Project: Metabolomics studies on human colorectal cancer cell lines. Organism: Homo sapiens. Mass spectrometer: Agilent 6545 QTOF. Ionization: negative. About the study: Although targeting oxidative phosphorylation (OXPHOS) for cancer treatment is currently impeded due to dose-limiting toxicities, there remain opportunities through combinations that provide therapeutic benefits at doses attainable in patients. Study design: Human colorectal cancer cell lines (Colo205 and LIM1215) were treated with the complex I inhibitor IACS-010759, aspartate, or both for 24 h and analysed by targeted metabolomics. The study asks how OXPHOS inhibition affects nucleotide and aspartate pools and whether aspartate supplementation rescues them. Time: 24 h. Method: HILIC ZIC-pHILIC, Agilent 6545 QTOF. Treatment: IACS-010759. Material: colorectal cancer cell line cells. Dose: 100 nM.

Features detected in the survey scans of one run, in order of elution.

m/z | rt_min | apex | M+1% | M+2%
112.028 | 11.22 | 2.5e3 | - | -
394.997 | 11.24 | 4.1e3 | - | -
189.045 | 11.27 | 2.8e3 | - | -
226.083 | 11.27 | 2.3e3 | - | -
325.205 | 11.28 | 2.7e3 | - | -
295.003 | 11.28 | 2.3e3 | - | -
560.900 | 11.29 | 7.9e3 | - | -
188.040 | 11.30 | 4.8e3 | - | -
388.968 | 11.30 | 2.0e3 | - | -
120.053 | 11.32 | 4.7e3 | - | -
344.999 | 11.33 | 3.9e3 | - | -
96.988 | 11.33 | 2.3e3 | - | -
127.026 | 11.33 | 2.1e3 | - | -
235.036 | 11.36 | 2.3e3 | - | -
154.058 | 11.38 | 2.1e3 | - | -
444.997 | 11.40 | 3.7e3 | - | -
250.976 | 11.40 | 2.0e3 | - | -
95.992 | 11.41 | 2.1e3 | - | -
357.931 | 11.41 | 2.1e3 | - | -
102.031 | 11.42 | 4.1e3 | - | -
174.016 | 11.43 | 4.8e3 | - | -
313.930 | 11.43 | 3.4e3 | - | -
174.032 | 11.46 | 2.6e3 | - | -
96.990 | 11.46 | 2.2e3 | - | -
228.932 | 11.48 | 2.1e3 | - | -
247.455 | 11.49 | 2.8e3 | - | -
146.966 | 11.51 | 7.9e3 | - | -
146.980 | 11.51 | 4.1e3 | - | -
235.038 | 11.55 | 3.2e3 | - | -
544.992 | 11.55 | 2.4e3 | - | -
295.003 | 11.58 | 2.0e3 | - | -
152.002 | 11.59 | 4.8e3 | - | -
235.972 | 11.62 | 2.7e3 | - | -
152.017 | 11.63 | 2.7e3 | - | -
258.940 | 11.65 | 2.7e3 | - | -
218.087 | 11.66 | 5.1e3 | - | -
394.998 | 11.71 | 4.2e3 | - | -
218.104 | 11.73 | 3.0e3 | - | -
161.045 | 11.74 | 6.0e3 | - | -
161.061 | 11.74 | 3.4e3 | - | -
133.051 | 11.75 | 2.0e3 | - | -
295.001 | 11.77 | 2.4e3 | - | -
331.001 | 11.78 | 2.7e3 | - | -
435.106 | 11.81 | 5.3e3 | - | -
394.998 | 11.81 | 4.6e3 | - | -
444.997 | 11.81 | 3.4e3 | - | -
303.109 | 11.81 | 2.6e3 | - | -
281.111 | 11.82 | 5.8e3 | - | -
131.091 | 11.83 | 9.0e3 | - | -
111.033 | 11.84 | 6.6e3 | - | -
150.033 | 11.84 | 5.6e3 | - | -
239.158 | 11.84 | 4.1e3 | - | -
418.099 | 11.84 | 3.7e3 | - | -
603.987 | 11.84 | 2.7e3 | - | -
281.132 | 11.85 | 3.1e3 | - | -
295.033 | 11.85 | 2.2e3 | - | -
213.030 | 11.86 | 4.8e3 | - | -
176.072 | 11.86 | 3.2e3 | - | -
255.981 | 11.86 | 2.5e3 | - | -
257.097 | 11.87 | 3.1e3 | - | -
131.105 | 11.89 | 5.4e3 | - | -
301.042 | 11.89 | 2.6e3 | - | -
304.002 | 11.89 | 2.6e3 | - | -
267.160 | 11.89 | 2.6e3 | - | -
190.031 | 11.90 | 5.5e3 | - | -
409.945 | 11.90 | 2.7e3 | - | -
95.992 | 11.90 | 2.0e3 | - | -
257.078 | 11.91 | 5.7e3 | - | -
394.998 | 11.91 | 4.3e3 | - | -
135.104 | 11.91 | 2.3e3 | - | -
165.991 | 11.91 | 2.0e3 | - | -
176.056 | 11.92 | 7.0e3 | - | -
155.025 | 11.92 | 6.9e3 | - | -
1049.036 | 11.92 | 4.4e3 | - | -
229.107 | 11.92 | 2.9e3 | - | -
245.004 | 11.92 | 2.7e3 | - | -
303.002 | 11.93 | 5.7e3 | - | -
188.093 | 11.94 | 2.1e3 | - | -
120.053 | 11.99 | 5.4e3 | - | -
303.022 | 11.99 | 2.6e3 | - | -
327.997 | 11.99 | 2.2e3 | - | -
189.037 | 12.01 | 2.3e3 | - | -
544.992 | 12.02 | 2.6e3 | - | -
444.995 | 12.04 | 3.3e3 | - | -
304.001 | 12.04 | 3.2e3 | - | -
247.452 | 12.07 | 2.4e3 | - | -
112.028 | 12.08 | 2.2e3 | - | -
560.899 | 12.10 | 6.3e3 | - | -
131.024 | 12.11 | 6.7e3 | - | -
380.999 | 12.12 | 2.1e3 | - | -
352.098 | 12.14 | 7.5e3 | - | -
253.049 | 12.14 | 2.9e3 | - | -
379.979 | 12.14 | 2.1e3 | - | -
444.995 | 12.16 | 3.4e3 | - | -
224.023 | 12.16 | 2.4e3 | - | -
379.976 | 12.17 | 2.4e3 | - | -
250.975 | 12.18 | 2.1e3 | - | -
544.991 | 12.19 | 2.5e3 | - | -
435.106 | 12.20 | 5.9e3 | - | -
173.056 | 12.21 | 3.7e3 | - | -
140.986 | 12.21 | 2.1e3 | - | -
325.206 | 12.22 | 2.4e3 | - | -
120.053 | 12.26 | 5.6e3 | - | -
411.093 | 12.26 | 2.2e3 | - | -
438.966 | 12.26 | 2.1e3 | - | -
96.991 | 12.27 | 2.1e3 | - | -
245.004 | 12.28 | 2.3e3 | - | -
494.994 | 12.29 | 3.3e3 | - | -
238.127 | 12.29 | 2.8e3 | - | -
258.940 | 12.29 | 2.7e3 | - | -
232.943 | 12.29 | 2.0e3 | - | -
147.029 | 12.30 | 4.4e3 | - | -
208.028 | 12.30 | 3.8e3 | - | -
280.902 | 12.30 | 2.1e3 | - | -
174.957 | 12.31 | 2.3e3 | - | -
293.197 | 12.33 | 2.1e3 | - | -
373.083 | 12.34 | 2.8e3 | - | -
603.987 | 12.34 | 2.5e3 | - | -
169.098 | 12.35 | 3.1e3 | - | -
416.112 | 12.36 | 3.6e3 | - | -
189.035 | 12.36 | 3.0e3 | - | -
122.982 | 12.36 | 2.6e3 | - | -
365.998 | 12.38 | 4.1e3 | - | -
223.170 | 12.38 | 2.5e3 | - | -
366.021 | 12.38 | 2.1e3 | - | -
250.975 | 12.38 | 2.0e3 | - | -
144.045 | 12.39 | 5.1e3 | - | -
139.015 | 12.39 | 2.6e3 | - | -
188.074 | 12.39 | 2.4e3 | - | -
126.033 | 12.40 | 2.7e3 | - | -
298.913 | 12.40 | 2.5e3 | - | -
126.020 | 12.42 | 4.1e3 | - | -
304.053 | 12.42 | 3.7e3 | - | -
247.166 | 12.42 | 3.0e3 | - | -
87.008 | 12.42 | 2.8e3 | - | -
178.072 | 12.42 | 2.5e3 | - | -
394.998 | 12.43 | 4.4e3 | - | -
144.030 | 12.44 | 6.3e3 | - | -
194.030 | 12.44 | 2.8e3 | - | -
61.003 | 12.45 | 3.1e3 | - | -
174.955 | 12.46 | 2.2e3 | - | -
295.003 | 12.46 | 2.1e3 | - | -
60.994 | 12.47 | 5.9e3 | - | -
154.037 | 12.47 | 4.1e3 | - | -
170.080 | 12.47 | 2.5e3 | - | -
131.105 | 12.52 | 4.9e3 | - | -
193.037 | 12.52 | 4.0e3 | - | -
243.087 | 12.52 | 2.5e3 | - | -
339.087 | 12.52 | 2.2e3 | - | -
72.056 | 12.53 | 5.2e3 | - | -
1067.048 | 12.53 | 2.2e3 | - | -
84.057 | 12.54 | 8.8e3 | - | -
320.031 | 12.54 | 8.1e3 | 24 | -
203.067 | 12.54 | 2.7e3 | - | -
247.451 | 12.54 | 2.5e3 | - | -
168.028 | 12.55 | 4.9e3 | - | -
293.099 | 12.55 | 3.7e3 | - | -
117.039 | 12.55 | 3.0e3 | - | -
283.163 | 12.55 | 2.8e3 | - | -
321.012 | 12.56 | 2.7e3 | - | -
560.900 | 12.57 | 6.2e3 | - | -
231.022 | 12.57 | 5.5e3 | - | -
168.044 | 12.57 | 2.2e3 | - | -
209.042 | 12.57 | 2.2e3 | - | -
544.992 | 12.57 | 2.2e3 | - | -
104.048 | 12.58 | 5.2e3 | - | -
194.031 | 12.58 | 2.3e3 | - | -
283.165 | 12.58 | 2.2e3 | - | -
315.081 | 12.60 | 2.4e3 | - | -
139.999 | 12.61 | 2.0e3 | - | -
173.082 | 12.63 | 7.8e3 | - | -
173.098 | 12.63 | 3.7e3 | - | -
435.105 | 12.63 | 3.6e3 | - | -
293.120 | 12.63 | 2.0e3 | - | -
120.053 | 12.65 | 5.3e3 | - | -
231.042 | 12.65 | 2.5e3 | - | -
250.979 | 12.67 | 2.4e3 | - | -
397.988 | 12.71 | 2.5e3 | - | -
182.050 | 12.72 | 4.4e3 | - | -
182.065 | 12.73 | 2.1e3 | - | -
154.056 | 12.74 | 2.1e3 | - | -
125.005 | 12.75 | 7.6e3 | - | -
79.958 | 12.75 | 2.8e3 | - | -
187.061 | 12.76 | 4.6e3 | - | -
435.106 | 12.76 | 4.0e3 | - | -
174.958 | 12.76 | 2.9e3 | - | -
352.098 | 12.78 | 6.7e3 | 26 | -
129.018 | 12.78 | 2.2e3 | - | -
188.035 | 12.79 | 8.1e3 | - | -
331.001 | 12.79 | 3.0e3 | - | -
326.030 | 12.80 | 2.7e3 | - | -
394.998 | 12.81 | 4.4e3 | - | -
418.100 | 12.81 | 3.3e3 | - | -
416.111 | 12.81 | 3.0e3 | - | -
217.107 | 12.81 | 2.1e3 | - | -
189.094 | 12.83 | 3.1e3 | - | -
98.956 | 12.83 | 2.3e3 | - | -
189.040 | 12.84 | 6.1e3 | - | -
233.020 | 12.84 | 5.1e3 | - | -
96.980 | 12.84 | 3.3e3 | - | -
